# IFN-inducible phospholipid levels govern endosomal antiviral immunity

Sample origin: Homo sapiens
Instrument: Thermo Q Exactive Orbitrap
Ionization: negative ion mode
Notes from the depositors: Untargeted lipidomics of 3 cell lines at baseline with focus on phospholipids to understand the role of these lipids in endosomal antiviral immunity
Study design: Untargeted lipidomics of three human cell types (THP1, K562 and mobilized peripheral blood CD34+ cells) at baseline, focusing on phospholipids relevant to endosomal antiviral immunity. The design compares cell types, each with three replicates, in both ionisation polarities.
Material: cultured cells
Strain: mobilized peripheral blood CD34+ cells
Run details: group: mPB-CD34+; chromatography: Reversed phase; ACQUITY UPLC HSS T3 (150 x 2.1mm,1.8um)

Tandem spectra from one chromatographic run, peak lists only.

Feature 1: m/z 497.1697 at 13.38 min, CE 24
(61.987,15)
(62.086,11)
(92.074,12)
(102.141,11)
(146.964,15)
(171.983,14)
(276.178,12)
(382.085,11)
(497.169,100)

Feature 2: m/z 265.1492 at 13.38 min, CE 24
(61.987,28)
(92.073,20)
(96.959,19)
(146.978,11)
(265.149,100)

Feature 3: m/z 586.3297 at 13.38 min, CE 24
(61.987,100)
(78.012,10)
(92.074,31)
(255.234,18)
(348.229,14)

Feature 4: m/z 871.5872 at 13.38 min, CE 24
(61.987,100)
(92.073,28)
(112.984,22)
(195.105,11)
(256.237,13)
(281.250,15)
(343.855,10)
(710.896,11)

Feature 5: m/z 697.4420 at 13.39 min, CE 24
(474.529,20)
(505.322,100)
(506.323,30)
(637.424,22)

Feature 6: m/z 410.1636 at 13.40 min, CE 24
(61.987,15)
(92.073,14)
(161.104,8)
(218.891,9)
(244.804,9)
(295.164,8)
(325.185,100)
(326.189,26)
(391.237,8)
(410.164,11)

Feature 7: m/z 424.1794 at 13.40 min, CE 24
(61.987,29)
(92.076,18)
(109.915,9)
(146.966,12)
(198.815,9)
(339.202,100)
(340.205,16)

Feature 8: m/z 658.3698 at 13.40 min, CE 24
(53.984,6)
(61.987,100)
(86.890,8)
(181.207,8)
(192.169,8)
(196.836,7)
(325.182,14)
(378.364,8)
(419.483,8)
(550.115,8)

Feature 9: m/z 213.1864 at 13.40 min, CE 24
(59.013,14)
(61.987,34)
(83.024,7)
(124.958,11)
(145.171,6)
(167.873,7)
(168.989,20)
(180.033,13)
(197.992,10)
(213.186,100)

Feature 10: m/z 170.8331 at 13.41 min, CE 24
(59.013,19)
(61.987,14)
(89.023,6)
(92.071,5)
(92.076,4)
(125.891,14)
(127.112,9)
(168.836,36)
(168.989,7)
(170.833,100)

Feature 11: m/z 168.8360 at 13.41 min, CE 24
(59.012,20)
(60.940,3)
(61.987,65)
(68.994,6)
(69.983,4)
(83.024,82)
(109.040,4)
(124.958,5)
(168.836,100)

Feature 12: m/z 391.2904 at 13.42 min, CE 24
(59.013,100)

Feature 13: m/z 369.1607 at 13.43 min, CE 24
(61.987,56)
(77.994,24)
(92.074,53)
(136.035,21)
(311.170,77)
(367.359,100)

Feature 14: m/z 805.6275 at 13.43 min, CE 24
(92.076,18)
(254.221,17)
(255.233,17)
(303.234,21)
(627.521,100)
(628.523,40)
(710.973,14)
(743.550,14)
(759.614,39)
(760.616,22)

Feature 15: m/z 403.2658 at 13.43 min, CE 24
(61.987,38)
(203.912,18)
(265.091,19)
(269.035,36)
(349.203,22)
(403.264,100)

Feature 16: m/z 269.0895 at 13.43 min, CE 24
(50.988,7)
(59.013,100)
(97.016,11)
(112.976,10)
(171.160,9)
(267.234,18)

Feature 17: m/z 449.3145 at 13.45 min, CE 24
(50.033,61)
(61.987,100)
(91.113,76)
(219.890,91)
(336.168,85)
(416.351,97)

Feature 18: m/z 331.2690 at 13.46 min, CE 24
(68.935,14)
(92.075,20)
(112.985,26)
(122.865,15)
(144.039,15)
(286.141,18)
(331.269,100)

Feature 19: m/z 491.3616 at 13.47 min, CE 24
(61.905,45)
(61.987,59)
(92.076,100)
(230.872,49)
(347.249,57)

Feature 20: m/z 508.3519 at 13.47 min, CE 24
(59.013,62)
(61.987,100)
(153.123,9)
(288.820,9)
(338.195,10)
(460.331,9)
(504.595,10)

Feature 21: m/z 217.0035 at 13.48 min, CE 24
(59.013,52)
(61.987,100)
(125.891,16)
(128.953,12)
(170.887,52)
(171.885,87)
(174.992,16)
(215.010,44)
(215.051,23)
(217.004,18)

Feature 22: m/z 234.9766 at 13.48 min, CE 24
(59.013,100)
(61.987,5)
(92.076,5)
(159.894,4)
(175.962,3)
(191.983,4)
(202.939,4)
(203.941,3)
(207.952,6)
(234.976,4)

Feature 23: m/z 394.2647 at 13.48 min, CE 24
(59.013,100)
(60.016,7)
(61.987,43)
(92.000,7)
(114.062,7)
(311.169,56)
(312.173,11)
(325.185,83)
(326.190,19)
(338.968,10)

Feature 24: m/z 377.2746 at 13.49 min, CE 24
(61.987,42)
(92.072,79)
(92.077,100)
(97.084,38)
(151.077,40)
(152.844,47)
(180.215,46)
(198.956,46)
(226.015,44)

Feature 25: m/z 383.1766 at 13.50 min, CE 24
(56.028,9)
(59.013,100)
(61.987,25)
(146.965,15)
(297.151,58)
(318.182,10)
(323.155,21)
(324.152,16)
(325.186,31)

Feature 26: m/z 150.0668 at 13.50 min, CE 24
(61.987,33)
(63.991,41)
(65.013,35)
(83.024,100)
(90.922,22)
(91.930,34)
(92.024,23)
(106.919,22)
(136.016,39)
(150.067,37)

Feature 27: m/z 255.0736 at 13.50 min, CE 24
(142.159,33)
(253.219,100)

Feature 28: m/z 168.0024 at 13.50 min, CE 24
(59.012,22)
(59.981,5)
(61.987,92)
(73.971,5)
(83.024,100)
(84.027,6)
(85.056,6)
(96.131,5)
(125.096,7)
(146.012,7)

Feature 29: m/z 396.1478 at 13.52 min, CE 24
(61.987,36)
(92.074,14)
(92.079,7)
(155.072,6)
(311.170,100)
(312.172,29)
(326.191,7)
(339.200,10)
(392.722,6)
(396.144,9)

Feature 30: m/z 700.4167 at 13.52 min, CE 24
(61.987,100)
(72.880,5)
(117.875,5)
(154.979,6)
(234.131,6)
(279.763,6)
(444.842,5)
(516.529,6)

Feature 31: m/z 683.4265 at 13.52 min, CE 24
(61.987,22)
(83.049,38)
(92.075,32)
(212.231,17)
(348.153,18)
(438.270,18)
(505.322,100)
(506.324,54)
(550.540,22)
(637.415,32)

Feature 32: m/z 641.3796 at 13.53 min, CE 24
(61.987,33)
(63.919,28)
(463.271,80)
(486.477,33)
(505.323,100)
(595.371,37)
(596.363,40)

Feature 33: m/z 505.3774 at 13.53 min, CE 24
(59.013,100)
(60.016,5)
(61.987,4)
(92.075,4)
(144.053,3)
(339.201,3)
(376.765,3)
(445.355,6)
(459.329,16)
(460.334,8)

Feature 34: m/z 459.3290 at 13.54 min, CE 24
(51.037,5)
(61.987,3)
(116.857,3)
(197.149,3)
(219.249,2)
(459.328,100)

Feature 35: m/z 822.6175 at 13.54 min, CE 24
(61.987,100)
(71.897,3)
(83.970,3)
(92.075,9)
(707.403,4)

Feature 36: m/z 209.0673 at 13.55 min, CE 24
(59.013,21)
(61.987,45)
(76.969,42)
(92.075,46)
(119.962,32)
(127.001,22)
(163.953,24)
(191.057,38)
(207.012,24)
(209.066,100)

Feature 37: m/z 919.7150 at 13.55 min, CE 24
(92.076,49)
(115.919,35)
(158.975,31)
(262.734,18)
(316.085,21)
(741.608,100)
(742.612,39)

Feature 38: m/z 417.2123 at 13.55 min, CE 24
(58.934,14)
(82.995,16)
(105.900,18)
(194.779,18)
(239.165,19)
(338.771,18)
(344.109,19)
(409.093,19)
(417.212,100)

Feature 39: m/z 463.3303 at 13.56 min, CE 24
(59.013,100)
(61.987,46)
(92.072,8)
(92.077,9)
(150.972,7)
(160.979,7)
(262.945,6)
(281.083,6)
(281.880,7)
(461.336,15)

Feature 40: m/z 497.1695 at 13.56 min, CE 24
(59.029,9)
(61.987,20)
(79.869,12)
(120.070,12)
(146.966,12)
(497.169,100)

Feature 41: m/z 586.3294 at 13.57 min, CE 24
(61.987,100)
(90.965,10)
(92.074,33)
(158.068,12)

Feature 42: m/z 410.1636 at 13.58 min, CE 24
(61.987,16)
(92.073,11)
(175.155,7)
(308.777,8)
(325.185,100)
(326.189,36)

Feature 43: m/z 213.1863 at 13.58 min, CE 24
(59.012,16)
(61.987,49)
(92.073,11)
(124.957,15)
(167.873,8)
(168.989,17)
(180.034,14)
(197.991,8)
(211.170,13)
(213.186,100)

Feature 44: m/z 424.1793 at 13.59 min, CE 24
(61.987,40)
(79.952,9)
(92.072,14)
(92.077,17)
(300.373,11)
(339.200,100)
(340.202,13)

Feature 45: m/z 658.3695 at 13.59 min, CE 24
(61.987,100)
(92.076,18)
(100.093,10)
(150.014,12)
(232.097,10)

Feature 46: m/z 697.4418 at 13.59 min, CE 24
(92.074,65)
(142.890,23)
(505.323,100)
(506.323,52)
(507.581,27)
(574.904,33)

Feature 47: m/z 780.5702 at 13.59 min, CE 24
(61.987,100)
(91.129,9)
(92.075,29)
(155.861,10)
(723.227,13)

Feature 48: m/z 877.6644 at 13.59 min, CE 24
(61.987,79)
(253.722,53)
(274.056,54)
(395.748,60)
(512.707,50)
(589.169,51)
(699.561,100)
(700.563,84)
(817.634,83)

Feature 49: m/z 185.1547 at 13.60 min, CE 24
(59.013,100)
(61.987,66)
(83.024,22)
(115.920,41)
(116.928,23)
(128.035,19)
(135.944,23)
(141.128,16)
(183.140,15)
(185.155,92)

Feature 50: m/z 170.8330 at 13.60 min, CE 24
(59.013,17)
(61.987,10)
(89.023,8)
(125.891,13)
(127.112,7)
(134.865,5)
(153.092,5)
(168.836,34)
(168.988,7)
(170.833,100)

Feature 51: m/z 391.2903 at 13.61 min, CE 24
(59.013,100)

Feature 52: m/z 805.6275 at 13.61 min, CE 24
(92.075,13)
(99.095,13)
(255.233,18)
(303.235,21)
(627.522,100)
(628.524,40)
(759.617,45)
(760.620,33)

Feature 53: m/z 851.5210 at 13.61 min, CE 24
(61.987,78)
(83.024,15)
(92.077,15)
(124.137,15)
(146.965,15)
(283.266,25)
(293.160,15)
(303.234,100)
(387.026,15)
(685.718,17)

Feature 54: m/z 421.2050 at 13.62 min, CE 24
(59.013,31)
(61.987,82)
(80.964,29)
(92.073,44)
(92.078,44)
(222.220,20)
(324.830,24)
(339.200,100)
(379.787,27)

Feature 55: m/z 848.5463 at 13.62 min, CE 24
(61.987,25)
(146.964,20)
(283.265,39)
(303.234,100)
(304.237,31)
(331.791,19)
(535.356,18)
(645.684,22)
(766.542,30)
(809.890,19)

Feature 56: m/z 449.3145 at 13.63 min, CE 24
(61.987,100)
(62.012,65)
(194.989,61)
(224.911,61)
(233.225,61)
(274.958,73)
(317.097,78)
(347.938,64)

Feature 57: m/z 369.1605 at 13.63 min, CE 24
(61.987,90)
(66.900,18)
(92.075,33)
(140.851,25)
(294.296,22)
(311.169,83)
(312.175,22)
(367.361,100)

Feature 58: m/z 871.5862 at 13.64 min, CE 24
(61.987,100)
(114.076,12)
(269.017,11)
(303.235,14)
(344.174,12)
(396.934,11)
(567.759,11)
(594.658,11)
(723.451,11)
(848.021,13)

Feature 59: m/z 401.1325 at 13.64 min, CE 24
(52.009,13)
(86.097,14)
(91.091,13)
(92.076,19)
(96.950,15)
(146.965,19)
(199.992,14)
(269.034,100)
(333.356,15)

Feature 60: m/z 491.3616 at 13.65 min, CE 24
(61.987,85)
(92.072,100)
(92.077,100)
(93.080,72)
(126.078,68)
(219.083,68)
(236.749,81)
(311.169,75)

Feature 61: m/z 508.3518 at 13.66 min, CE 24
(59.012,63)
(61.987,100)
(119.926,8)
(317.072,10)
(338.937,12)
(404.379,9)
(460.329,12)
(466.209,9)

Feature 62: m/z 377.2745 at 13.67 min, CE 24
(61.987,51)
(61.997,25)
(63.006,33)
(83.916,28)
(92.075,100)
(262.968,32)
(300.009,33)

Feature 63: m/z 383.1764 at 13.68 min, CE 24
(50.937,8)
(59.012,100)
(61.987,28)
(245.952,10)
(297.153,64)
(298.157,17)
(323.154,32)
(325.185,28)

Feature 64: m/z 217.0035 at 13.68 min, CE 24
(59.012,54)
(61.987,68)
(83.024,21)
(92.075,24)
(170.887,30)
(171.885,100)
(174.992,32)
(215.010,60)
(215.052,34)
(217.002,20)

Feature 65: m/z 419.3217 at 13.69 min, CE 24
(59.012,100)
(62.951,52)
(92.074,57)
(146.013,47)
(154.161,47)
(417.211,82)

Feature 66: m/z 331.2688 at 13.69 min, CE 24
(112.985,58)
(169.852,17)
(173.856,16)
(217.796,19)
(331.267,100)

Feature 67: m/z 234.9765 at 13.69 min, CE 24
(59.013,100)
(61.987,4)
(138.944,4)
(159.895,3)
(160.892,5)
(161.894,3)
(191.984,5)
(202.940,5)
(207.952,8)
(208.951,4)

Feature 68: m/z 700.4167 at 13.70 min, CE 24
(56.001,4)
(61.987,100)
(68.100,5)
(108.963,5)
(109.010,5)
(397.724,5)
(539.100,5)
(615.090,6)

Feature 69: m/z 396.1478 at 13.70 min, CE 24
(61.987,29)
(92.071,8)
(92.076,13)
(180.026,8)
(188.156,7)
(200.129,7)
(243.160,6)
(311.169,100)
(312.174,22)
(339.200,9)

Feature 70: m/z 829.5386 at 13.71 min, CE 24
(61.987,25)
(255.234,25)
(279.235,51)
(281.249,45)
(283.265,40)
(303.233,100)
(304.237,22)
(305.250,20)
(767.550,15)
(768.556,21)

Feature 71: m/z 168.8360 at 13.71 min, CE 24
(57.033,6)
(59.012,14)
(61.987,86)
(83.024,75)
(84.027,6)
(125.096,8)
(134.864,6)
(168.836,100)

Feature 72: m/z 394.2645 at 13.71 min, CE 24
(59.013,100)
(61.987,52)
(85.905,10)
(92.075,10)
(146.965,12)
(311.170,77)
(312.173,17)
(325.186,84)
(326.189,24)
(370.445,12)

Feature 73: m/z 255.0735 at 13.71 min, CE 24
(61.987,35)
(253.218,100)

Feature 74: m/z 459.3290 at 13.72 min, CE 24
(51.035,2)
(51.037,5)
(92.074,4)
(291.137,2)
(337.194,2)
(383.226,3)
(459.328,100)

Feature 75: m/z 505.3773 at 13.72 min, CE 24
(59.013,100)
(61.987,3)
(72.014,2)
(92.074,3)
(292.978,3)
(445.356,5)
(459.330,17)
(460.330,7)

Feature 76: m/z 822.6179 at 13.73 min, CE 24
(61.987,100)
(92.073,10)
(106.844,4)
(246.786,4)
(254.851,4)
(254.955,4)
(532.151,4)
(629.520,6)

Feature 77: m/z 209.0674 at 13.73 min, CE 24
(76.969,25)
(87.929,15)
(91.920,18)
(92.075,36)
(119.961,38)
(127.000,31)
(164.895,23)
(191.056,35)
(207.012,41)
(209.067,100)

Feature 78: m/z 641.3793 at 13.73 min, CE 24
(61.987,51)
(463.276,71)
(475.050,43)
(505.324,100)
(595.375,44)

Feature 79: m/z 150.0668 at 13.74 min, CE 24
(61.987,91)
(63.991,78)
(65.013,61)
(65.997,56)
(83.024,100)
(91.930,30)
(105.070,44)
(108.899,37)
(136.016,70)

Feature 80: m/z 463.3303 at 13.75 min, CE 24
(59.013,100)
(61.987,59)
(83.110,10)
(92.074,17)
(311.171,17)
(329.658,11)
(461.335,15)

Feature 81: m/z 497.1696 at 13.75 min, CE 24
(61.987,26)
(112.040,13)
(128.972,13)
(129.975,14)
(159.092,14)
(171.983,31)
(241.228,14)
(497.168,100)

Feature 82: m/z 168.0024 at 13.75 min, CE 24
(59.012,21)
(59.027,4)
(61.987,73)
(63.901,4)
(83.024,100)
(92.074,12)
(125.097,7)
(132.867,8)

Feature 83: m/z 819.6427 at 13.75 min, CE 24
(57.896,13)
(61.987,78)
(72.051,16)
(142.086,16)
(281.250,28)
(627.521,100)
(628.521,32)
(759.611,24)

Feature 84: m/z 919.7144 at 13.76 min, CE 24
(79.940,16)
(115.920,39)
(158.975,38)
(203.050,18)
(279.309,18)
(281.249,31)
(388.742,22)
(659.312,24)
(741.613,100)
(742.607,66)

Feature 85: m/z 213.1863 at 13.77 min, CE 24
(59.012,15)
(61.987,56)
(92.072,10)
(92.077,8)
(124.958,13)
(128.035,8)
(168.989,14)
(180.034,14)
(197.991,20)
(213.186,100)

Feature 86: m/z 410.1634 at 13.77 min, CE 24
(61.987,14)
(92.076,9)
(219.049,10)
(277.334,8)
(325.185,100)
(326.189,22)
(410.165,8)

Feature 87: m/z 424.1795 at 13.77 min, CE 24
(61.987,45)
(89.008,11)
(92.076,36)
(251.029,14)
(296.694,13)
(339.201,100)
(340.202,25)

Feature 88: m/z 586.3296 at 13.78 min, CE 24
(61.987,100)
(69.968,9)
(92.076,18)
(146.966,13)
(224.761,9)
(249.891,9)
(255.234,14)

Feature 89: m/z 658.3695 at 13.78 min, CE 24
(61.987,100)
(100.007,8)
(177.950,8)
(266.264,10)
(337.310,8)
(392.307,9)
(556.233,9)

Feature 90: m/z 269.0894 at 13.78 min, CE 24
(59.012,100)
(267.235,13)

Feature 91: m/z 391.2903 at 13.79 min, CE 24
(59.013,100)
(60.016,3)
(331.270,2)

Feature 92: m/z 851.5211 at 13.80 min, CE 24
(61.987,79)
(92.074,23)
(95.892,10)
(283.267,26)
(303.234,100)
(304.237,14)
(466.006,13)
(696.034,11)
(766.546,16)
(851.515,17)

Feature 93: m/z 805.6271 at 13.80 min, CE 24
(83.120,12)
(148.981,14)
(253.217,13)
(255.233,35)
(281.249,48)
(627.522,100)
(628.526,40)
(759.616,45)
(760.620,24)
(787.143,14)

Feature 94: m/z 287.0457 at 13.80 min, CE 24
(59.012,29)
(61.987,21)
(68.985,13)
(154.947,100)
(207.055,15)
(285.271,32)

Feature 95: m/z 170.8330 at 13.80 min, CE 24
(59.013,23)
(61.987,17)
(84.873,3)
(89.024,9)
(116.008,4)
(125.892,10)
(127.112,11)
(168.836,34)
(168.989,10)
(170.833,100)

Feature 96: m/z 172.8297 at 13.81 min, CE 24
(59.013,19)
(61.987,55)
(89.023,8)
(125.891,9)
(154.947,20)
(170.833,53)
(171.019,14)
(171.102,25)
(171.139,21)
(172.830,100)

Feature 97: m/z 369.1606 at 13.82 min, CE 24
(61.987,100)
(92.074,37)
(311.168,64)
(367.358,50)

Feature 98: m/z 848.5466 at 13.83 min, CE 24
(61.987,61)
(76.048,11)
(92.075,30)
(164.204,13)
(283.265,41)
(303.234,100)
(587.662,19)
(766.545,25)

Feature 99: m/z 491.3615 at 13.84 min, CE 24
(52.939,48)
(61.987,74)
(92.076,100)
(143.068,52)
(259.242,57)
(274.849,63)
(472.551,65)

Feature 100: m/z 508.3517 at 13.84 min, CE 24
(59.013,89)
(61.987,100)
(91.869,11)
(92.075,10)
(118.986,11)
(146.966,19)
(391.897,10)
(427.021,11)
(446.898,12)
(491.700,13)
